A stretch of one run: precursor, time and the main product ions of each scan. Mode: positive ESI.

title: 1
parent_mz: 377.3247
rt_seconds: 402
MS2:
85.1007 (29),
86.1121 (6),
89.0606 (60),
90.0644 (10),
99.1151 (8),
107.0729 (14),
113.1341 (6),
125.1276 (5),
127.1456 (5),
133.0875 (16),
141.1663 (6),
151.0969 (13),
177.1113 (12),
183.2111 (9),
195.0971 (7),
195.1233 (97),
196.1251 (20),
377.3262 (100)

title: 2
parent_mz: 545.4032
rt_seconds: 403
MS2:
239.1107 (1),
245.1488 (2),
263.2094 (1),
286.2132 (1),
320.1967 (2),
387.0269 (2),
388.2405 (1),
402.9128 (1),
487.3623 (5),
507.3003 (1),
507.4776 (1),
526.4520 (2),
542.3660 (2),
542.4542 (3),
543.3541 (2),
543.3924 (2),
543.5889 (1),
545.3996 (100)

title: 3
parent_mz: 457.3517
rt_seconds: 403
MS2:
89.0597 (2),
90.0632 (2),
99.1156 (2),
109.0984 (2),
126.1321 (2),
144.0786 (3),
192.0037 (2),
232.0822 (2),
243.2092 (2),
274.7255 (2),
408.3327 (3),
411.3724 (2),
421.7551 (3),
438.0464 (2),
438.2342 (2),
454.3013 (3),
455.3386 (2),
457.3490 (100)

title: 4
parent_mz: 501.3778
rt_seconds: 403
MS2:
97.0688 (1),
99.1152 (1),
127.1103 (2),
155.1470 (2),
208.1287 (1),
209.8779 (1),
217.1038 (1),
226.9516 (1),
233.0872 (2),
248.0376 (1),
310.2448 (1),
326.6969 (2),
375.6714 (1),
460.2681 (2),
498.3263 (2),
498.3967 (1),
499.3645 (4),
501.3752 (100)

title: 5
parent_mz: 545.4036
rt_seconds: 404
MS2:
164.9270 (2),
186.1057 (2),
189.1047 (2),
211.1381 (2),
213.1288 (2),
227.1241 (2),
243.2117 (2),
298.0715 (2),
337.1064 (2),
343.2173 (2),
411.1368 (2),
486.2802 (2),
487.3094 (2),
487.3652 (6),
521.3294 (2),
543.3278 (3),
543.3917 (2),
545.3964 (100)

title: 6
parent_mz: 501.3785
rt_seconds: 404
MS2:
85.1041 (2),
90.9789 (1),
109.0632 (1),
109.1033 (1),
191.0325 (1),
215.1289 (1),
223.0471 (1),
333.1810 (1),
399.2774 (1),
431.7770 (1),
438.0172 (1),
443.2660 (1),
443.3435 (1),
497.8296 (1),
499.3003 (1),
499.3538 (4),
499.3847 (3),
501.3767 (100)

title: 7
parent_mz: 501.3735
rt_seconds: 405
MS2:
117.0935 (2),
119.0857 (2),
135.0022 (2),
159.1183 (1),
204.0576 (1),
226.9491 (2),
363.2475 (1),
443.3337 (4),
445.3360 (2),
457.5318 (1),
474.7567 (2),
479.0862 (1),
484.2955 (1),
485.3243 (2),
499.1726 (3),
499.3056 (2),
499.3703 (2),
501.3751 (100)

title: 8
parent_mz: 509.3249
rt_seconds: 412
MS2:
85.0678 (5),
89.0601 (5),
93.0676 (4),
99.0790 (3),
157.1000 (3),
178.1108 (5),
183.2061 (3),
229.0485 (5),
255.2854 (4),
265.1460 (3),
275.1741 (4),
306.8996 (5),
315.2835 (4),
323.2542 (3),
328.2001 (3),
404.9886 (4),
507.3028 (5),
509.3244 (100)

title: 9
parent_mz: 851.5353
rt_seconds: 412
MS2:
99.1147 (5),
141.0948 (5),
174.0133 (5),
222.1453 (5),
254.8944 (5),
442.6758 (7),
588.8221 (5),
738.8228 (6),
747.4869 (6),
805.5420 (17),
806.5515 (8),
816.4902 (5),
847.3075 (5),
847.5782 (10),
848.6236 (11),
849.5354 (7),
849.6404 (17),
851.5338 (100)

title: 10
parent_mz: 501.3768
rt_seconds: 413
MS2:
117.0925 (1),
150.1023 (1),
193.1635 (1),
225.0108 (1),
273.1786 (2),
346.7334 (1),
358.8098 (1),
438.7763 (1),
440.3296 (1),
460.0252 (1),
464.3282 (2),
467.8175 (1),
498.3208 (2),
498.3661 (2),
499.2533 (1),
499.3017 (1),
499.3728 (12),
501.3761 (100)

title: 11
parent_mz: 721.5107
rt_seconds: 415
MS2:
97.1026 (1),
107.0706 (1),
127.0723 (1),
144.9266 (2),
214.1764 (1),
285.1518 (1),
312.2650 (1),
323.2017 (1),
403.2686 (1),
407.2576 (1),
499.3846 (2),
584.7595 (1),
598.1342 (1),
706.3657 (1),
716.4628 (1),
718.5648 (2),
719.4511 (1),
721.5067 (100)

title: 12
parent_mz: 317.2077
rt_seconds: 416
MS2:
102.0548 (8),
105.0329 (17),
149.0605 (100),
150.0606 (12),
173.0138 (6)

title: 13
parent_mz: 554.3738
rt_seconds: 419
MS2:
89.9679 (4),
128.9534 (3),
133.0863 (3),
173.1030 (5),
183.1409 (3),
197.1913 (4),
215.1497 (3),
247.0854 (3),
251.1137 (4),
256.9659 (3),
337.0817 (4),
395.0610 (3),
471.2946 (4),
493.3445 (5),
497.3640 (4),
551.3204 (3),
551.6338 (5),
554.3721 (100)

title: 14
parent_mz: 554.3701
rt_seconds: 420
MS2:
113.0595 (3),
131.0742 (4),
157.1049 (4),
175.1328 (3),
186.1292 (8),
215.1438 (3),
226.9510 (3),
327.1512 (4),
337.1071 (4),
343.2216 (4),
493.3296 (3),
507.3193 (3),
516.3355 (4),
551.3124 (3),
551.8668 (4),
552.3214 (4),
552.4193 (4),
554.3743 (100)

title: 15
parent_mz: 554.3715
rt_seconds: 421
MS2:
131.0674 (7),
164.9312 (5),
186.1256 (10),
204.9210 (6),
244.1858 (7),
251.1496 (4),
264.9359 (6),
265.1760 (5),
273.1863 (5),
433.9922 (4),
494.3926 (5),
496.3679 (6),
537.4451 (13),
538.6278 (5),
543.3859 (5),
551.4087 (5),
552.3781 (6),
554.3738 (100)

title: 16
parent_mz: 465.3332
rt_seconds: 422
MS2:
81.0719 (4),
87.0405 (4),
99.0819 (3),
102.0512 (4),
121.0666 (3),
161.1287 (4),
200.9485 (4),
212.1382 (4),
215.2620 (3),
277.2029 (4),
366.9562 (3),
413.3275 (4),
419.3190 (3),
424.7685 (4),
427.3481 (3),
462.9619 (4),
463.3466 (4),
465.3350 (100)

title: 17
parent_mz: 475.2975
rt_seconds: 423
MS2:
111.0087 (7),
152.9548 (9),
209.0749 (6),
231.1229 (8),
251.0152 (10),
251.0466 (93),
307.1095 (49),
336.8868 (6),
363.1722 (100),
364.1763 (18),
419.2317 (100),
420.2424 (27),
466.2798 (7),
472.3304 (7),
472.3705 (17),
473.3129 (12),
473.3631 (13),
475.2932 (63)

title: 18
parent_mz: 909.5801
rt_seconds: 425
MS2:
123.0429 (5),
164.9270 (8),
226.9448 (6),
299.3041 (5),
306.9107 (5),
342.8983 (8),
358.2390 (6),
430.9015 (5),
481.2252 (5),
519.2466 (5),
572.1657 (5),
577.2342 (6),
647.4198 (6),
806.5405 (5),
863.5847 (11),
864.5580 (9),
907.6191 (8),
909.5798 (100)

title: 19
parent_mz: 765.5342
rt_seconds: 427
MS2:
134.9991 (2),
175.0350 (2),
226.9497 (2),
227.1998 (2),
249.1231 (2),
259.1243 (2),
287.2357 (2),
330.7919 (2),
365.1425 (2),
382.7863 (2),
449.2995 (18),
450.3035 (11),
468.3083 (2),
594.8330 (2),
679.5812 (2),
761.5793 (2),
763.5387 (4),
765.5336 (100)

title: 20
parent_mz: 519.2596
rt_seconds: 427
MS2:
121.1040 (2),
163.0759 (2),
166.0869 (2),
251.0449 (8),
282.1196 (2),
346.0620 (2),
363.1808 (9),
427.3673 (2),
437.3256 (2),
475.2988 (2),
475.5656 (3),
477.3410 (2),
480.3195 (2),
516.3151 (6),
516.3606 (5),
516.3907 (5),
517.3521 (11),
519.2604 (100)

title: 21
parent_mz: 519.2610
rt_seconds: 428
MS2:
211.1266 (3),
251.0457 (6),
304.0779 (3),
307.1116 (4),
310.8479 (4),
315.0226 (3),
363.1859 (4),
364.1848 (7),
419.2402 (6),
453.3530 (3),
479.3226 (3),
499.3641 (3),
503.2132 (3),
513.8306 (3),
516.3618 (4),
517.3448 (12),
517.4103 (5),
519.2603 (100)

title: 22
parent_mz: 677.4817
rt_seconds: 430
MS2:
106.0011 (2),
175.1462 (2),
197.0588 (1),
323.2419 (2),
337.1045 (7),
338.1038 (4),
357.2000 (2),
365.1337 (30),
366.1379 (7),
508.5287 (2),
519.2543 (2),
614.4084 (2),
629.2028 (1),
656.4971 (2),
674.5195 (2),
675.4189 (2),
675.4800 (2),
677.4824 (100)

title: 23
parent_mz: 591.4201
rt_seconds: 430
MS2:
114.0920 (5),
145.0997 (7),
261.1173 (6),
267.1219 (5),
277.1079 (5),
314.2440 (5),
329.0456 (6),
337.1013 (6),
405.2877 (5),
411.3617 (100),
412.3615 (55),
429.3731 (11),
465.2483 (6),
520.2647 (14),
523.3306 (6),
588.4432 (12),
589.3487 (5),
589.4304 (62)

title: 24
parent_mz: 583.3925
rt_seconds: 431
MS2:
82.0347 (3),
89.0649 (4),
133.0891 (7),
164.9306 (3),
177.1141 (6),
197.2290 (4),
221.1297 (4),
241.2574 (5),
274.9216 (3),
391.3244 (4),
519.2611 (4),
561.2697 (6),
567.4479 (6),
569.4461 (6),
580.3803 (5),
581.2982 (3),
581.3704 (7),
583.3909 (100)

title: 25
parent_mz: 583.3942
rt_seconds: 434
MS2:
87.0454 (4),
101.0724 (3),
117.0917 (3),
174.9396 (3),
177.1100 (3),
186.1219 (3),
253.1078 (3),
267.0657 (3),
313.2770 (4),
366.1197 (3),
397.3002 (3),
449.2865 (3),
505.3342 (3),
567.4409 (4),
580.3665 (4),
581.3572 (5),
581.4153 (5),
583.3917 (100)

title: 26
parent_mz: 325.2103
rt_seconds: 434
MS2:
97.0645 (7),
135.1146 (7),
186.0896 (7),
205.0972 (6),
247.2424 (6),
256.9424 (5),
264.2614 (10),
277.2161 (5),
325.2090 (100)

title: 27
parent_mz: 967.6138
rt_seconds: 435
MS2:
87.0448 (12),
127.0725 (4),
129.0092 (6),
140.0639 (6),
184.0728 (5),
303.1062 (5),
327.1703 (5),
409.1704 (4),
520.3237 (5),
588.7571 (4),
637.3828 (4),
665.1558 (4),
863.5794 (9),
921.5990 (8),
922.6292 (5),
963.6218 (5),
965.6299 (6),
967.6208 (100)

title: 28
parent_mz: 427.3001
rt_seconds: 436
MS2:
120.0841 (6),
158.9668 (7),
169.1062 (6),
195.1453 (4),
261.0941 (4),
277.2449 (4),
285.2444 (4),
297.2094 (4),
311.2881 (4),
312.1377 (4),
312.2987 (4),
375.3039 (5),
381.8748 (5),
386.2480 (4),
402.0392 (5),
425.2815 (14),
425.3560 (9),
427.3021 (100)

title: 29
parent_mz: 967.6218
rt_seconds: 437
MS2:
87.0429 (6),
254.8888 (5),
278.8991 (5),
325.2130 (7),
354.1291 (4),
393.1944 (5),
614.3614 (4),
681.2709 (4),
879.5849 (4),
897.6997 (4),
921.6139 (7),
922.6258 (6),
963.6497 (7),
964.5510 (5),
964.6453 (7),
965.5808 (5),
965.6646 (4),
967.6135 (100)

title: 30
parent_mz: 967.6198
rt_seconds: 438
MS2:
128.9575 (6),
175.0281 (4),
226.9644 (5),
335.7675 (5),
518.1736 (4),
591.3644 (4),
778.4591 (4),
806.9807 (5),
833.4921 (4),
835.8558 (4),
921.6305 (5),
922.6060 (6),
935.0719 (4),
947.5199 (4),
963.6853 (4),
964.5560 (8),
965.6484 (6),
967.6182 (100)

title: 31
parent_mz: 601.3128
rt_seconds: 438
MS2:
132.0009 (3),
155.1035 (4),
179.0641 (6),
231.1658 (3),
259.0312 (12),
315.0933 (10),
325.2115 (4),
387.1383 (4),
444.1799 (4),
471.1666 (5),
499.2449 (7),
501.2234 (5),
534.6001 (3),
546.2541 (9),
598.4515 (5),
599.4056 (9),
599.4471 (7),
601.3154 (100)

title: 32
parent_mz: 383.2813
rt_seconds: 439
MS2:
177.1676 (4),
198.0940 (4),
211.0313 (4),
231.2115 (8),
236.0992 (3),
271.9013 (5),
285.2579 (7),
318.2351 (3),
325.2037 (6),
327.1986 (3),
338.3395 (4),
364.2665 (4),
366.3242 (6),
381.1232 (5),
381.2269 (7),
381.3065 (5),
383.2762 (100)

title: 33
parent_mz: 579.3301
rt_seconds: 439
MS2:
117.0855 (18),
145.0089 (28),
152.9941 (22),
180.9908 (50),
188.9920 (19),
199.0014 (22),
234.9995 (89),
237.0594 (19),
262.9927 (100),
281.0055 (20),
337.1095 (20),
449.1681 (24),
449.1971 (33),
450.1996 (17),
505.2686 (45),
523.2592 (29),
577.4025 (18),
579.3385 (67)

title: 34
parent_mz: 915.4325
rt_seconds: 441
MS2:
213.1297 (6),
245.9345 (9),
269.9350 (6),
315.0995 (7),
341.9200 (6),
356.9612 (5),
379.2555 (7),
565.9564 (7),
601.3150 (100),
602.3212 (31),
677.9782 (8),
721.3000 (6),
789.9886 (27),
889.4868 (7),
911.5782 (8),
912.5899 (9),
913.5601 (5),
913.6013 (6)

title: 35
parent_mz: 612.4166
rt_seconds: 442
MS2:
117.0958 (7),
175.0943 (6),
200.9554 (7),
244.1653 (5),
287.1126 (5),
295.2256 (10),
311.2600 (5),
360.2617 (5),
396.6775 (5),
411.3362 (7),
427.9556 (5),
550.3942 (6),
573.4747 (5),
609.3463 (12),
609.4017 (9),
610.3201 (5),
610.4482 (5),
612.4164 (100)

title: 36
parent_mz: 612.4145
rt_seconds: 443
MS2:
117.0888 (5),
171.1169 (5),
175.1293 (6),
178.0818 (4),
180.9896 (3),
186.1221 (7),
203.1400 (4),
226.9500 (8),
278.1163 (5),
317.1751 (6),
336.8472 (5),
337.1004 (7),
363.1537 (4),
443.2806 (4),
609.3523 (7),
609.4120 (8),
609.9346 (3),
612.4180 (100)

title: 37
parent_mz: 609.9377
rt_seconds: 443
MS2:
81.0315 (62),
141.0856 (66),
158.9633 (87),
173.0813 (92),
175.1375 (83),
200.9510 (66),
215.1409 (68),
293.2826 (79),
302.2111 (100),
337.1116 (66),
365.1725 (77),
409.2766 (70),
472.9059 (85),
503.9903 (64),
523.1597 (66),
525.2924 (64),
575.4978 (62),
608.4167 (98)

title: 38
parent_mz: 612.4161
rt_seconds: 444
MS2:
117.0907 (3),
186.1129 (4),
193.1637 (2),
234.1802 (2),
248.1724 (2),
255.1589 (2),
307.3209 (2),
336.9359 (2),
546.8507 (2),
552.5209 (2),
555.3748 (2),
561.6466 (2),
575.0481 (2),
609.3314 (4),
609.4202 (2),
609.8470 (2),
610.4212 (2),
612.4139 (100)

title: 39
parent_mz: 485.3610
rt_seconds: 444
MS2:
87.0430 (5),
100.0716 (7),
145.0986 (5),
156.9874 (8),
164.9263 (5),
167.1041 (6),
172.0967 (7),
200.9453 (6),
229.1219 (5),
237.1015 (5),
275.2621 (6),
284.0491 (7),
306.1041 (9),
325.2751 (5),
443.3151 (9),
483.3345 (9),
483.3685 (9),
485.3571 (100)

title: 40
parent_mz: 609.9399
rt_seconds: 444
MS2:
117.0918 (67),
128.9594 (36),
175.1289 (34),
186.1502 (53),
200.9538 (100),
215.1145 (30),
215.1444 (31),
273.1916 (62),
279.0220 (34),
295.2036 (49),
299.1449 (31),
302.2132 (34),
326.2188 (31),
337.1046 (47),
371.2353 (54),
485.3382 (44),
607.2758 (34),
608.3953 (60)

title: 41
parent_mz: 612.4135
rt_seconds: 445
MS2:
95.0871 (3),
115.0757 (2),
186.1234 (3),
215.1414 (3),
233.1792 (6),
234.2402 (2),
273.1908 (3),
302.2059 (2),
305.2938 (2),
308.2901 (2),
319.2003 (2),
337.1071 (4),
389.2540 (3),
515.0259 (2),
601.4307 (4),
609.3732 (5),
609.9385 (5),
612.4152 (100)

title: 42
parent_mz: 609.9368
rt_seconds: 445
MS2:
117.0894 (63),
139.1094 (53),
141.0927 (63),
147.1227 (58),
157.1066 (56),
171.0989 (47),
186.1214 (52),
215.1339 (71),
275.2793 (66),
291.7243 (52),
311.2987 (45),
337.1045 (100),
338.1103 (56),
369.2597 (84),
505.3438 (60),
559.6281 (52),
608.3356 (65),
608.3876 (52)

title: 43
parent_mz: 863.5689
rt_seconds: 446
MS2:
89.0622 (9),
140.0663 (7),
158.9752 (7),
288.0797 (5),
293.0838 (6),
294.1293 (8),
391.2740 (5),
631.1022 (8),
639.4698 (6),
792.9520 (8),
817.5230 (7),
817.5930 (9),
819.3923 (6),
846.9100 (8),
859.3964 (6),
859.5046 (7),
861.5361 (10),
863.5708 (100)

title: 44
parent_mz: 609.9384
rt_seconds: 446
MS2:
105.0632 (44),
111.1167 (36),
117.0900 (64),
175.1286 (53),
201.0531 (46),
215.1441 (38),
244.1698 (51),
291.2142 (53),
308.2250 (39),
313.1941 (38),
314.2056 (38),
337.1027 (100),
404.9243 (67),
514.3328 (47),
607.3083 (76),
607.3777 (43),
607.4154 (76),
608.3594 (51)

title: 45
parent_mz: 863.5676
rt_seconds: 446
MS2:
158.9656 (11),
212.8833 (8),
226.9542 (7),
256.8301 (7),
336.9322 (12),
385.1716 (9),
535.2383 (6),
587.9299 (7),
628.4749 (7),
705.7956 (11),
774.0132 (8),
798.7876 (8),
818.5693 (12),
859.5469 (9),
860.5049 (8),
860.6907 (7),
861.6051 (8),
863.5714 (100)

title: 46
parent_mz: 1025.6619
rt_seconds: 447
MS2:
87.0439 (6),
204.9237 (7),
216.1018 (7),
226.9518 (11),
270.9736 (6),
337.0914 (5),
426.9211 (7),
630.1219 (5),
694.7040 (8),
767.1807 (6),
768.1032 (5),
954.7643 (6),
961.0785 (5),
965.5894 (5),
1006.8681 (5),
1021.7044 (12),
1022.7017 (9),
1025.6636 (100)

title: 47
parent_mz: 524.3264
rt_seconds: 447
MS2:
90.9762 (7),
128.9521 (8),
151.1111 (7),
171.0370 (7),
186.9083 (10),
198.9982 (6),
283.1498 (6),
317.0184 (6),
317.9360 (6),
349.1567 (7),
408.2534 (7),
450.2245 (8),
477.4730 (7),
501.8139 (8),
509.3730 (6),
516.4423 (8),
522.5806 (6),
524.3296 (100)

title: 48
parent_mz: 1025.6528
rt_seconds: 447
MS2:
226.1216 (6),
226.9495 (8),
253.1431 (3),
264.9244 (4),
347.2522 (3),
469.2575 (3),
688.9809 (3),
923.6296 (3),
934.6430 (4),
937.5005 (5),
941.5999 (4),
964.7573 (3),
979.6685 (7),
998.3488 (4),
1021.7068 (6),
1022.7003 (3),
1022.7445 (4),
1025.6600 (100)

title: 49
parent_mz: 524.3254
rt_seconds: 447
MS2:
145.1034 (8),
178.0920 (5),
201.0470 (6),
208.8377 (7),
218.9179 (5),
234.8984 (6),
243.8450 (5),
311.2439 (6),
319.2060 (7),
337.1076 (10),
363.9767 (7),
481.3405 (7),
489.2847 (7),
501.3164 (7),
521.3403 (20),
521.4037 (7),
522.6013 (13),
524.3264 (100)

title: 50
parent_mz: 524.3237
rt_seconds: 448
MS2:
87.0463 (22),
87.0814 (6),
91.0545 (9),
95.0467 (7),
135.0995 (7),
186.9104 (18),
192.9576 (7),
198.0829 (10),
203.1206 (6),
216.9188 (11),
313.3203 (8),
461.3415 (7),
483.3701 (7),
487.8169 (7),
521.3318 (19),
521.3790 (12),
522.5987 (11),
524.3259 (100)

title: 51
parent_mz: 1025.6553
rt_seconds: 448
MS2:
87.0440 (7),
128.9532 (3),
198.1252 (3),
216.9220 (3),
226.1198 (3),
226.9409 (3),
226.9637 (3),
507.3267 (4),
533.3037 (3),
611.8529 (4),
909.8989 (3),
921.5939 (4),
979.6615 (9),
980.6591 (5),
1015.6609 (3),
1021.7137 (5),
1022.7195 (4),
1025.6559 (100)

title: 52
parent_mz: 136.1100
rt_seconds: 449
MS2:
120.0813 (4),
134.0946 (11),
136.1114 (100)

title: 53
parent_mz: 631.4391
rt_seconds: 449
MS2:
127.1437 (6),
205.1209 (7),
218.9156 (6),
220.9385 (8),
226.9527 (22),
227.9537 (6),
235.1303 (6),
301.2033 (6),
321.8480 (6),
351.0747 (6),
368.8813 (9),
430.9137 (13),
543.8299 (9),
563.3212 (9),
628.4031 (8),
629.4449 (15),
629.5551 (6),
631.4398 (100)

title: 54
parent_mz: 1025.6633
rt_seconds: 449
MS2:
87.0427 (17),
216.0972 (6),
219.1163 (6),
226.9567 (10),
275.1943 (4),
337.1003 (5),
365.1329 (5),
483.2480 (4),
571.1398 (4),
624.3782 (4),
677.7943 (5),
700.2120 (4),
922.6081 (6),
933.6358 (6),
979.6565 (5),
990.4605 (4),
1020.7311 (4),
1025.6565 (100)

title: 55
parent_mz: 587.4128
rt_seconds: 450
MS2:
97.0674 (6),
100.0467 (6),
128.9378 (7),
133.0856 (5),
255.0562 (5),
301.2031 (6),
309.1594 (5),
322.8999 (6),
334.2558 (8),
378.2730 (6),
464.6960 (7),
487.3209 (7),
505.2860 (9),
577.3444 (9),
584.3687 (10),
584.4188 (13),
585.4341 (34),
587.4149 (100)

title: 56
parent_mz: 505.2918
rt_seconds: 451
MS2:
139.0103 (11),
217.1642 (7),
243.9391 (7),
281.1521 (7),
357.2919 (9),
362.9847 (7),
416.3249 (8),
437.2056 (10),
440.3639 (8),
444.3218 (16),
445.3184 (11),
458.2510 (7),
461.3289 (11),
461.3665 (9),
502.8236 (8),
503.2785 (9),
503.3473 (25),
505.2899 (100)

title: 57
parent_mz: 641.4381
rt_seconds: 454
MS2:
89.0608 (5),
117.0909 (10),
171.0207 (5),
175.1333 (5),
183.8145 (5),
186.1259 (5),
215.1489 (6),
264.9291 (6),
337.1089 (6),
501.2920 (5),
521.1136 (6),
574.3287 (5),
580.0280 (5),
622.0591 (5),
638.4370 (7),
638.5784 (5),
639.4360 (8),
641.4391 (100)

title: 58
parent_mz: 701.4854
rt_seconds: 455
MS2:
161.0176 (6),
184.0711 (25),
195.0050 (10),
226.9549 (11),
240.1483 (6),
254.9053 (11),
306.2857 (7),
365.1362 (10),
430.9016 (6),
443.1617 (6),
507.3274 (7),
615.6308 (7),
632.5496 (6),
633.0123 (7),
685.0938 (6),
697.3804 (6),
699.4707 (14),
701.4865 (100)

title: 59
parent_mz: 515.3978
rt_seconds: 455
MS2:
117.0957 (34),
175.9543 (38),
186.9113 (26),
233.0748 (27),
310.8272 (33),
432.0973 (35),
439.1888 (37),
446.3011 (27),
452.8846 (31),
469.3483 (27),
471.3088 (33),
472.2725 (26),
473.0453 (31),
473.3063 (26),
475.3426 (25),
487.3298 (29),
512.3676 (25),
513.3566 (100)

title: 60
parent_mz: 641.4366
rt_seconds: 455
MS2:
101.0962 (2),
117.0882 (3),
164.9290 (3),
175.1376 (3),
186.1199 (3),
186.9143 (2),
215.1441 (5),
273.1867 (2),
298.1740 (2),
337.1135 (3),
611.5957 (2),
630.9507 (2),
637.9359 (2),
638.9614 (4),
639.4096 (2),
639.4547 (3),
639.6046 (2),
641.4354 (100)

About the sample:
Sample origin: Homo sapiens
Acquired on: maXis
Sample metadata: material: feces
Title: Danone fermentation study
Repository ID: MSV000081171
